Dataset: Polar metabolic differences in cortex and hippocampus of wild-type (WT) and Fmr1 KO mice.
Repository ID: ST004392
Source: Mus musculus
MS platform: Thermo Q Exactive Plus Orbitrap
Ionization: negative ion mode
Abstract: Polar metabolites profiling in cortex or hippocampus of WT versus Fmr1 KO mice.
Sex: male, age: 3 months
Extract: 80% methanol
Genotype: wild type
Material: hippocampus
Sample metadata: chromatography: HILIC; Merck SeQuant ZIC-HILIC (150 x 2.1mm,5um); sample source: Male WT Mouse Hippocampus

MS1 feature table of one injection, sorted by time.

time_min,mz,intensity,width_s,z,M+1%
12.92,190.073,3.0e4,7,-,-
12.92,196.928,2.9e4,23,-,-
12.97,103.039,3.0e4,98,-,-
12.99,143.107,2.9e5,7,-,-
12.99,233.924,4.4e4,98,-,-
13.04,128.034,2.3e5,107,-,-
13.04,103.058,3.1e4,64,-,-
13.06,74.992,1.5e5,65,-,-
13.06,94.992,1.1e5,17,-,-
13.09,91.029,1.5e5,9,-,-
13.11,131.035,1.5e5,9,-,-
13.11,198.078,5.2e4,9,-,-
13.11,138.066,4.2e4,9,-,-
13.11,100.039,3.5e4,31,-,-
13.11,135.044,3.2e4,71,-,-
13.11,113.034,3.2e4,29,-,-
13.11,196.062,3.2e4,6,-,-
13.14,174.107,2.3e5,23,-,-
13.14,178.059,1.9e5,23,-,-
13.16,115.075,3.3e5,17,-,-
13.16,315.045,3.6e4,25,-,-
13.16,196.057,3.3e4,23,-,-
13.19,166.053,2.6e5,13,-,-
13.19,369.198,1.3e5,17,1,17
13.19,186.114,3.2e4,23,-,-
13.19,151.050,2.9e4,15,-,-
13.19,235.079,9.4e4,23,-,-
13.21,195.086,3.0e5,25,1,7
13.21,145.051,2.0e5,6,-,-
13.21,122.035,1.9e5,6,-,-
13.21,148.051,1.8e5,6,-,-
13.21,131.035,1.7e5,6,-,-
13.21,163.062,1.5e5,6,-,-
13.21,130.040,1.5e5,6,-,-
13.21,133.051,1.5e5,4,-,-
13.21,91.029,1.4e5,7,-,-
13.21,136.050,1.4e5,6,-,-
13.21,118.040,1.4e5,6,-,-
13.21,157.051,1.3e5,6,-,-
13.21,134.035,1.3e5,6,-,-
